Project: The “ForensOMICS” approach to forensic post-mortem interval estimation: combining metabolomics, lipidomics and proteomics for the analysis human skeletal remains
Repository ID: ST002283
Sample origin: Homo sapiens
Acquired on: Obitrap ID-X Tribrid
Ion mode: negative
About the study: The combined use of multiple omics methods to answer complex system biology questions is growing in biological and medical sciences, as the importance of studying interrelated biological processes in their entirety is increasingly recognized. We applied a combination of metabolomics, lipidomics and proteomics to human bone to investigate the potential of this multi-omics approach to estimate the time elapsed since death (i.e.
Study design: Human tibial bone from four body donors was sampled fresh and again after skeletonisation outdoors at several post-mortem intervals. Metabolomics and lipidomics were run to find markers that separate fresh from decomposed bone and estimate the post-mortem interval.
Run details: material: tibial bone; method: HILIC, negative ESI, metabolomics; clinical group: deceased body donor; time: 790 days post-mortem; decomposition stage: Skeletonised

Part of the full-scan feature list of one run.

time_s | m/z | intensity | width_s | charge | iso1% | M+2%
101 | 501.266 | 7.4e4 | 9 | - | - | -
101 | 424.181 | 7.1e4 | 6 | - | - | -
101 | 508.095 | 7.1e4 | 5 | - | - | -
101 | 745.137 | 7.1e4 | 3 | - | - | -
101 | 455.226 | 7.1e4 | 9 | - | - | -
101 | 482.223 | 6.6e4 | 7 | - | - | -
101 | 405.174 | 6.5e4 | 5 | - | - | -
101 | 655.341 | 6.5e4 | 8 | - | - | -
101 | 738.378 | 6.2e4 | 10 | - | - | -
101 | 538.262 | 5.8e4 | 8 | - | - | -
101 | 600.334 | 5.5e4 | 6 | - | - | -
101 | 669.355 | 5.3e4 | 5 | - | - | -
101 | 638.313 | 4.9e4 | 5 | - | - | -
101 | 379.137 | 4.9e4 | 4 | - | - | -
101 | 467.261 | 4.9e4 | 4 | - | - | -
102 | 521.271 | 1.1e5 | 11 | - | - | -
102 | 434.179 | 1.0e5 | 6 | - | - | -
102 | 515.282 | 1.0e5 | 8 | - | - | -
102 | 507.256 | 9.8e4 | 8 | - | - | -
102 | 422.202 | 9.7e4 | 7 | - | - | -
102 | 569.292 | 9.7e4 | 9 | - | - | -
102 | 506.988 | 8.9e4 | 5 | - | - | -
102 | 529.261 | 8.9e4 | 8 | - | - | -
102 | 584.304 | 8.9e4 | 7 | - | - | -
102 | 381.176 | 8.5e4 | 8 | - | - | -
102 | 397.171 | 8.5e4 | 7 | - | - | -
102 | 549.265 | 8.2e4 | 8 | - | - | -
102 | 395.192 | 8.0e4 | 9 | - | - | -
102 | 411.186 | 7.9e4 | 6 | - | - | -
102 | 499.287 | 7.9e4 | 6 | - | - | -
102 | 353.145 | 7.4e4 | 8 | - | - | -
102 | 356.192 | 7.2e4 | 7 | - | - | -
102 | 445.206 | 7.2e4 | 7 | - | - | -
102 | 376.146 | 6.8e4 | 4 | - | - | -
102 | 586.320 | 6.6e4 | 8 | - | - | -
102 | 417.197 | 6.4e4 | 6 | - | - | -
102 | 354.213 | 6.4e4 | 6 | - | - | -
102 | 572.265 | 6.1e4 | 5 | - | - | -
102 | 567.276 | 6.0e4 | 5 | - | - | -
102 | 450.196 | 5.6e4 | 8 | - | - | -
102 | 534.317 | 5.3e4 | 4 | - | - | -
102 | 431.190 | 5.0e4 | 9 | - | - | -
102 | 352.197 | 4.8e4 | 8 | - | - | -
102 | 461.202 | 4.8e4 | 5 | - | - | -
103 | 622.317 | 1.2e5 | 3 | - | - | -
103 | 541.297 | 1.1e5 | 7 | - | - | -
103 | 472.239 | 1.1e5 | 8 | - | - | -
103 | 452.213 | 1.0e5 | 8 | - | - | -
103 | 557.291 | 9.9e4 | 9 | - | - | -
103 | 387.187 | 9.2e4 | 7 | - | - | -
103 | 622.354 | 9.2e4 | 8 | - | - | -
103 | 803.068 | 8.9e4 | 5 | - | - | -
103 | 654.343 | 8.8e4 | 6 | - | - | -
103 | 459.184 | 8.0e4 | 4 | - | - | -
103 | 410.239 | 7.7e4 | 7 | - | - | -
103 | 585.286 | 7.6e4 | 5 | - | - | -
103 | 610.320 | 7.4e4 | 8 | - | - | -
103 | 394.207 | 7.3e4 | 2 | - | - | -
103 | 400.218 | 7.2e4 | 5 | - | - | -
103 | 380.192 | 7.1e4 | 6 | - | - | -
103 | 555.313 | 6.8e4 | 10 | - | - | -
103 | 451.266 | 6.3e4 | 6 | - | - | -
103 | 722.383 | 6.3e4 | 4 | - | - | -
103 | 465.245 | 6.1e4 | 7 | - | - | -
103 | 456.971 | 6.1e4 | 4 | - | - | -
103 | 378.177 | 5.8e4 | 6 | - | - | -
103 | 363.179 | 5.8e4 | 5 | - | - | -
103 | 437.214 | 5.8e4 | 10 | - | - | -
103 | 515.245 | 5.6e4 | 3 | - | - | -
103 | 447.223 | 5.5e4 | 5 | - | - | -
103 | 664.331 | 5.3e4 | 4 | - | - | -
103 | 358.161 | 5.2e4 | 10 | - | - | -
103 | 472.220 | 4.7e4 | 8 | - | - | -
103 | 423.235 | 4.6e4 | 4 | - | - | -
103 | 469.240 | 1.2e5 | 8 | - | - | -
103 | 414.234 | 9.5e4 | 9 | - | - | -
103 | 486.255 | 8.9e4 | 8 | - | - | -
103 | 371.155 | 8.0e4 | 5 | - | - | -
103 | 427.217 | 7.5e4 | 8 | - | - | -
103 | 498.255 | 7.4e4 | 10 | - | - | -
103 | 377.158 | 7.4e4 | 6 | - | - | -
103 | 598.318 | 7.2e4 | 8 | - | - | -
103 | 542.294 | 6.6e4 | 5 | - | - | -
103 | 436.179 | 5.3e4 | 5 | - | - | -
103 | 407.190 | 5.2e4 | 6 | - | - | -
103 | 366.213 | 4.7e4 | 8 | - | - | -
104 | 562.955 | 1.2e5 | 5 | - | - | -
104 | 430.229 | 1.2e5 | 7 | - | - | -
104 | 458.260 | 1.0e5 | 6 | - | - | -
104 | 401.202 | 9.7e4 | 8 | - | - | -
104 | 500.234 | 9.3e4 | 7 | - | - | -
104 | 537.266 | 9.1e4 | 7 | - | - | -
104 | 415.218 | 9.0e4 | 9 | - | - | -
104 | 392.975 | 8.9e4 | 5 | - | - | -
104 | 634.318 | 8.4e4 | 6 | - | - | -
104 | 522.982 | 8.1e4 | 5 | - | - | -
104 | 653.362 | 7.4e4 | 11 | - | - | -
104 | 500.271 | 7.1e4 | 7 | - | - | -
104 | 672.380 | 6.4e4 | 4 | - | - | -
104 | 551.282 | 6.4e4 | 10 | - | - | -
104 | 639.345 | 6.1e4 | 6 | - | - | -
104 | 376.183 | 5.6e4 | 5 | - | - | -
104 | 469.276 | 5.5e4 | 9 | - | - | -
104 | 506.260 | 5.4e4 | 4 | - | - | -
104 | 636.334 | 5.0e4 | 5 | - | - | -
104 | 481.277 | 4.3e4 | 10 | - | - | -
104 | 468.968 | 4.0e4 | 3 | - | - | -
104 | 367.197 | 1.1e5 | 11 | - | - | -
104 | 413.202 | 1.0e5 | 6 | - | - | -
104 | 519.277 | 9.7e4 | 2 | - | - | -
104 | 475.269 | 9.4e4 | 5 | - | - | -
104 | 415.181 | 9.0e4 | 7 | - | - | -
104 | 429.197 | 7.5e4 | 6 | - | - | -
104 | 476.213 | 7.3e4 | 6 | - | - | -
104 | 361.151 | 7.1e4 | 8 | - | - | -
104 | 537.302 | 7.1e4 | 11 | - | - | -
104 | 518.280 | 7.1e4 | 2 | - | - | -
104 | 535.019 | 6.4e4 | 8 | - | - | -
104 | 487.251 | 5.8e4 | 7 | - | - | -
104 | 612.951 | 5.3e4 | 8 | - | - | -
104 | 365.268 | 4.6e4 | 13 | - | - | -
104 | 478.228 | 4.3e4 | 11 | - | - | -
104 | 429.213 | 4.3e4 | 5 | - | - | -
104 | 635.363 | 4.2e4 | 3 | - | - | -
104 | 360.176 | 3.7e4 | 3 | - | - | -
104 | 364.162 | 3.1e4 | 4 | - | - | -
105 | 481.240 | 1.1e5 | 11 | - | - | -
105 | 519.255 | 9.5e4 | 9 | - | - | -
105 | 491.336 | 9.1e4 | 6 | - | - | -
105 | 387.223 | 9.0e4 | 8 | - | - | -
105 | 388.219 | 8.7e4 | 10 | - | - | -
105 | 471.256 | 8.5e4 | 10 | - | - | -
105 | 585.323 | 7.6e4 | 7 | - | - | -
105 | 386.203 | 7.6e4 | 7 | - | - | -
105 | 454.265 | 7.5e4 | 8 | - | - | -
105 | 568.307 | 6.8e4 | 12 | - | - | -
105 | 452.249 | 6.8e4 | 9 | - | - | -
105 | 482.260 | 6.4e4 | 10 | - | - | -
105 | 504.245 | 4.8e4 | 4 | - | - | -
105 | 353.231 | 4.6e4 | 5 | - | - | -
105 | 384.260 | 4.5e4 | 9 | - | - | -
105 | 377.195 | 4.4e4 | 4 | - | - | -
105 | 403.196 | 4.3e4 | 5 | - | - | -
105 | 489.321 | 4.2e4 | 5 | - | - | -
105 | 455.263 | 4.2e4 | 4 | - | - | -
105 | 470.242 | 2.9e4 | 4 | - | - | -
106 | 397.207 | 1.1e5 | 11 | - | - | -
106 | 523.287 | 9.4e4 | 11 | - | - | -
106 | 398.239 | 9.0e4 | 6 | - | - | -
106 | 412.255 | 8.3e4 | 6 | - | - | -
106 | 429.233 | 7.4e4 | 9 | - | - | -
106 | 594.323 | 7.3e4 | 10 | - | - | -
106 | 529.299 | 7.0e4 | 9 | - | - | -
106 | 363.252 | 6.8e4 | 9 | - | - | -
106 | 371.278 | 6.3e4 | 6 | - | - | -
106 | 512.270 | 6.2e4 | 9 | - | - | -
106 | 355.233 | 6.0e4 | 8 | - | - | -
106 | 486.291 | 5.4e4 | 8 | - | - | -
106 | 487.287 | 5.3e4 | 6 | - | - | -
106 | 464.249 | 5.2e4 | 9 | - | - | -
106 | 557.329 | 5.1e4 | 8 | - | - | -
106 | 462.232 | 4.4e4 | 8 | - | - | -
106 | 481.210 | 4.4e4 | 3 | - | - | -
106 | 417.212 | 4.1e4 | 4 | - | - | -
106 | 413.221 | 4.1e4 | 5 | - | - | -
106 | 539.318 | 3.7e4 | 9 | - | - | -
106 | 545.236 | 3.4e4 | 6 | - | - | -
106 | 514.286 | 3.2e4 | 4 | - | - | -
106 | 419.227 | 3.0e4 | 6 | - | - | -
106 | 527.318 | 7.4e4 | 8 | - | - | -
106 | 411.222 | 7.2e4 | 5 | - | - | -
106 | 540.278 | 7.0e4 | 9 | - | - | -
106 | 398.275 | 6.9e4 | 8 | - | - | -
106 | 375.273 | 6.8e4 | 9 | - | - | -
106 | 441.233 | 6.6e4 | 7 | - | - | -
106 | 474.273 | 6.4e4 | 6 | - | - | -
106 | 357.213 | 6.4e4 | 6 | - | - | -
106 | 426.270 | 6.3e4 | 8 | - | - | -
106 | 466.265 | 5.9e4 | 13 | - | - | -
106 | 424.254 | 5.9e4 | 5 | - | - | -
106 | 544.311 | 5.7e4 | 19 | - | - | -
106 | 402.234 | 5.7e4 | 5 | - | - | -
106 | 611.312 | 5.2e4 | 4 | - | - | -
106 | 391.196 | 4.9e4 | 10 | - | - | -
106 | 365.181 | 4.8e4 | 8 | - | - | -
106 | 438.270 | 4.3e4 | 5 | - | - | -
106 | 434.252 | 4.2e4 | 4 | - | - | -
106 | 611.343 | 3.9e4 | 6 | - | - | -
106 | 459.243 | 3.4e4 | 7 | - | - | -
106 | 361.208 | 3.1e4 | 4 | - | - | -
107 | 381.212 | 1.0e5 | 10 | - | - | -
107 | 442.265 | 8.9e4 | 8 | - | - | -
107 | 413.238 | 8.8e4 | 8 | - | - | -
107 | 484.276 | 7.1e4 | 9 | - | - | -
107 | 430.265 | 6.9e4 | 9 | - | - | -
107 | 585.360 | 6.8e4 | 8 | - | - | -
107 | 428.250 | 6.7e4 | 11 | - | - | -
107 | 528.302 | 5.7e4 | 9 | - | - | -
107 | 614.290 | 4.9e4 | 4 | - | - | -
107 | 368.229 | 4.8e4 | 8 | - | - | -
107 | 655.367 | 4.8e4 | 9 | - | - | -
107 | 377.181 | 4.0e4 | 10 | - | - | -
107 | 365.217 | 3.7e4 | 8 | - | - | -
107 | 639.375 | 3.3e4 | 8 | - | - | -
107 | 357.243 | 3.3e4 | 4 | - | - | -
107 | 399.223 | 1.1e5 | 10 | - | - | -
107 | 420.282 | 8.9e4 | 10 | - | - | -
107 | 495.292 | 5.6e4 | 9 | - | - | -
107 | 417.233 | 3.6e4 | 5 | - | - | -
107 | 388.207 | 3.5e4 | 7 | - | - | -
107 | 545.313 | 3.4e4 | 6 | - | - | -
108 | 443.249 | 9.5e4 | 8 | - | - | -
108 | 395.228 | 8.4e4 | 8 | - | - | -
108 | 582.321 | 6.3e4 | 9 | - | - | -
108 | 558.999 | 6.1e4 | 6 | - | - | -
108 | 396.260 | 4.8e4 | 8 | - | - | -
108 | 741.054 | 4.4e4 | 7 | 3 | 132 | -
108 | 583.346 | 4.1e4 | 6 | - | - | -
108 | 456.281 | 3.3e4 | 4 | - | - | -
108 | 494.259 | 3.2e4 | 4 | - | - | -
108 | 380.158 | 1.2e5 | 6 | - | - | -
108 | 353.199 | 1.1e5 | 8 | 1 | 38 | -
108 | 463.325 | 1.0e5 | 11 | 1 | 41 | -
108 | 565.333 | 9.2e4 | 9 | 1 | 30 | -
108 | 853.339 | 8.5e4 | 8 | - | - | -
108 | 379.209 | 7.0e4 | 8 | - | - | -
108 | 443.212 | 6.0e4 | 11 | - | - | -
108 | 652.389 | 5.6e4 | 4 | - | - | -
108 | 719.090 | 4.2e4 | 6 | - | - | -
108 | 454.302 | 4.1e4 | 7 | - | - | -
108 | 379.247 | 3.2e4 | 3 | - | - | -
109 | 733.339 | 7.5e4 | 6 | - | - | -
109 | 367.233 | 6.0e4 | 9 | - | - | -
109 | 610.352 | 5.6e4 | 5 | - | - | -
109 | 724.870 | 5.5e4 | 9 | - | - | -
109 | 501.113 | 5.4e4 | 6 | - | - | -
109 | 599.090 | 5.3e4 | 6 | - | - | -
109 | 373.244 | 5.0e4 | 6 | - | - | -
109 | 429.270 | 5.0e4 | 6 | - | - | -
109 | 482.297 | 4.2e4 | 8 | - | - | -
109 | 449.213 | 4.1e4 | 8 | - | - | -
109 | 569.100 | 3.7e4 | 5 | - | - | -
109 | 473.259 | 3.7e4 | 4 | - | - | -
109 | 684.395 | 3.5e4 | 6 | - | - | -
109 | 517.087 | 2.9e4 | 5 | - | - | -
109 | 440.286 | 2.6e4 | 5 | - | - | -
110 | 500.307 | 1.1e5 | 8 | - | - | -
110 | 559.022 | 1.0e5 | 6 | - | - | -
110 | 472.312 | 1.0e5 | 8 | - | - | -
110 | 740.843 | 8.4e4 | 9 | - | - | -
110 | 487.001 | 8.4e4 | 8 | - | - | -
110 | 656.883 | 8.3e4 | 9 | - | - | -
110 | 463.116 | 7.9e4 | 6 | - | - | -
110 | 498.291 | 6.2e4 | 10 | - | - | -
110 | 801.326 | 6.2e4 | 5 | - | - | -
110 | 371.228 | 6.1e4 | 7 | - | - | -
110 | 808.831 | 5.2e4 | 7 | - | - | -
110 | 643.440 | 4.7e4 | 6 | - | - | -
110 | 423.222 | 4.5e4 | 8 | - | - | -
110 | 637.388 | 4.4e4 | 9 | - | - | -
110 | 662.948 | 4.4e4 | 4 | - | - | -
110 | 471.279 | 4.1e4 | 5 | - | - | -
110 | 512.307 | 3.3e4 | 6 | - | - | -
110 | 413.157 | 3.1e4 | 6 | - | - | -
110 | 387.260 | 1.1e5 | 7 | - | - | -
110 | 427.254 | 1.0e5 | 9 | - | - | -
110 | 397.224 | 9.9e4 | 8 | - | - | -
110 | 401.239 | 9.4e4 | 10 | - | - | -
110 | 385.244 | 8.9e4 | 9 | - | - | -
110 | 363.214 | 8.0e4 | 12 | - | - | -
110 | 433.126 | 7.8e4 | 6 | - | - | -
110 | 397.280 | 7.8e4 | 6 | - | - | -
110 | 583.116 | 7.3e4 | 6 | - | - | -
110 | 425.275 | 6.7e4 | 6 | - | - | -
110 | 596.336 | 6.6e4 | 8 | - | - | -
110 | 409.207 | 6.0e4 | 11 | - | - | -
110 | 651.104 | 5.3e4 | 5 | - | - | -
110 | 514.891 | 5.2e4 | 11 | - | - | -
110 | 740.454 | 5.1e4 | 8 | - | - | -
110 | 366.142 | 4.7e4 | 6 | - | - | -
110 | 610.824 | 4.4e4 | 5 | - | - | -
110 | 381.112 | 4.1e4 | 6 | - | - | -
110 | 667.373 | 4.0e4 | 7 | - | - | -
110 | 358.197 | 3.9e4 | 6 | - | - | -
110 | 563.318 | 3.7e4 | 8 | - | - | -
110 | 625.364 | 3.7e4 | 7 | - | - | -
110 | 570.376 | 3.5e4 | 3 | - | - | -
110 | 375.223 | 3.5e4 | 8 | - | - | -
110 | 399.259 | 3.1e4 | 2 | - | - | -
110 | 384.212 | 2.4e4 | 6 | - | - | -
110 | 381.249 | 2.4e4 | 5 | - | - | -
111 | 663.393 | 1.2e5 | 9 | 1 | 48 | -
111 | 531.103 | 9.0e4 | 6 | - | - | -
111 | 470.297 | 8.0e4 | 7 | - | - | -
111 | 480.281 | 7.8e4 | 9 | - | - | -
111 | 603.259 | 7.0e4 | 6 | - | - | -
111 | 698.410 | 6.5e4 | 11 | - | - | -
111 | 728.417 | 5.7e4 | 9 | - | - | -
111 | 535.363 | 5.6e4 | 15 | - | - | -
111 | 672.417 | 5.4e4 | 8 | - | - | -
111 | 683.395 | 5.2e4 | 6 | - | - | -
111 | 394.890 | 5.1e4 | 8 | - | - | -
111 | 441.269 | 4.5e4 | 6 | - | - | -
111 | 411.259 | 4.4e4 | 5 | - | - | -
111 | 467.263 | 4.4e4 | 9 | - | - | -
111 | 772.791 | 4.3e4 | 8 | - | - | -
111 | 425.238 | 4.0e4 | 10 | - | - | -
111 | 567.349 | 3.6e4 | 5 | - | - | -
111 | 356.217 | 2.9e4 | 6 | - | - | -
111 | 374.905 | 2.8e4 | 5 | - | - | -
111 | 538.881 | 2.8e4 | 4 | - | - | -
111 | 540.304 | 2.8e4 | 5 | - | - | -
111 | 473.292 | 2.6e4 | 8 | - | - | -
111 | 363.202 | 2.5e4 | 4 | - | - | -
111 | 395.128 | 1.0e5 | 6 | - | - | -
111 | 416.881 | 9.4e4 | 9 | - | - | -
111 | 649.264 | 9.1e4 | 8 | 1 | 42 | -
111 | 455.285 | 6.3e4 | 7 | - | - | -
111 | 824.804 | 4.8e4 | 7 | - | - | -
111 | 869.313 | 4.1e4 | 7 | - | - | -
111 | 582.878 | 3.6e4 | 11 | - | - | -
111 | 377.002 | 3.2e4 | 9 | - | - | -
111 | 423.259 | 3.1e4 | 5 | - | - | -
112 | 378.916 | 9.5e4 | 11 | - | - | -
112 | 726.438 | 8.0e4 | 8 | - | - | -
112 | 756.817 | 7.3e4 | 8 | - | - | -
112 | 500.842 | 6.5e4 | 5 | - | - | -
112 | 623.375 | 5.8e4 | 8 | - | - | -
112 | 636.817 | 5.7e4 | 8 | - | - | -
112 | 712.423 | 5.6e4 | 8 | 1 | 72 | -
112 | 530.865 | 5.0e4 | 9 | - | - | -
112 | 598.852 | 5.0e4 | 6 | - | - | -
112 | 568.830 | 4.8e4 | 9 | - | - | -
112 | 390.890 | 4.2e4 | 10 | - | - | -
112 | 493.317 | 3.9e4 | 12 | - | - | -
112 | 570.325 | 3.8e4 | 5 | - | - | -
112 | 486.867 | 3.2e4 | 3 | - | - | -
112 | 401.910 | 3.1e4 | 5 | - | - | -
112 | 364.186 | 2.9e4 | 4 | - | - | -
112 | 622.842 | 2.9e4 | 5 | - | - | -
112 | 501.204 | 2.8e4 | 11 | - | - | -
112 | 738.399 | 2.8e4 | 5 | - | - | -
112 | 462.328 | 2.3e4 | 4 | - | - | -
112 | 510.880 | 2.3e4 | 2 | - | - | -
113 | 704.804 | 5.6e4 | 6 | - | - | -
113 | 462.878 | 5.0e4 | 9 | - | - | -
113 | 840.778 | 3.7e4 | 4 | - | - | -
113 | 537.885 | 3.0e4 | 3 | - | - | -
113 | 432.855 | 2.8e4 | 6 | - | - | -
113 | 375.040 | 2.4e4 | 3 | - | - | -
114 | 446.904 | 6.3e4 | 13 | - | - | -
114 | 413.275 | 4.7e4 | 9 | - | - | -
114 | 817.067 | 4.3e4 | 4 | - | - | -
114 | 555.386 | 3.5e4 | 8 | - | - | -
114 | 697.066 | 3.3e4 | 3 | - | - | -
114 | 572.393 | 9.1e4 | 9 | 1 | 34 | -
114 | 545.118 | 8.0e4 | 8 | - | - | -
114 | 415.290 | 6.4e4 | 7 | - | - | -
114 | 756.448 | 6.3e4 | 8 | - | - | -
114 | 733.106 | 3.6e4 | 6 | - | - | -
114 | 427.173 | 3.2e4 | 5 | - | - | -
114 | 613.328 | 3.1e4 | 6 | - | - | -
114 | 551.357 | 3.0e4 | 5 | - | - | -
114 | 729.495 | 2.5e4 | 4 | - | - | -
114 | 423.007 | 2.3e4 | 6 | - | - | -
115 | 409.144 | 1.1e5 | 9 | 1 | 23 | -
115 | 597.132 | 7.4e4 | 9 | - | - | -
115 | 613.105 | 6.5e4 | 8 | - | - | -
115 | 665.119 | 5.6e4 | 8 | - | - | -
115 | 441.249 | 4.9e4 | 18 | - | - | -
115 | 681.093 | 4.9e4 | 8 | - | - | -
115 | 784.389 | 4.5e4 | 4 | - | - | -
115 | 749.080 | 4.0e4 | 5 | - | - | -
115 | 530.384 | 3.8e4 | 6 | - | - | -
115 | 797.446 | 3.2e4 | 3 | - | - | -
115 | 378.050 | 2.8e4 | 4 | - | - | -
115 | 511.078 | 2.4e4 | 5 | - | - | -
115 | 562.290 | 2.3e4 | 4 | - | - | -
115 | 697.411 | 1.0e5 | 11 | - | - | -
115 | 657.457 | 9.4e4 | 6 | 1 | 43 | -
115 | 495.201 | 8.9e4 | 7 | - | - | -
115 | 447.062 | 8.5e4 | 8 | 1 | 37 | 27
115 | 639.403 | 8.0e4 | 7 | 1 | 40 | -
115 | 477.131 | 7.0e4 | 10 | - | - | -
115 | 359.186 | 5.7e4 | 6 | - | - | -
115 | 684.427 | 5.7e4 | 11 | - | - | -
115 | 550.355 | 3.8e4 | 6 | - | - | -
115 | 771.542 | 3.8e4 | 4 | - | - | -
115 | 608.408 | 3.5e4 | 4 | - | - | -
115 | 624.319 | 3.2e4 | 5 | - | - | -
115 | 418.131 | 3.2e4 | 5 | - | - | -
115 | 978.627 | 3.1e4 | 4 | - | - | -
115 | 465.094 | 2.6e4 | 4 | - | - | -
115 | 361.164 | 2.6e4 | 9 | - | - | -
116 | 554.383 | 9.6e4 | 5 | - | - | -
116 | 745.397 | 8.1e4 | 7 | - | - | -
116 | 812.420 | 7.7e4 | 7 | 1 | 36 | -
116 | 534.360 | 6.9e4 | 5 | - | - | -
116 | 372.141 | 6.5e4 | 6 | - | - | -
116 | 497.217 | 4.6e4 | 6 | - | - | -
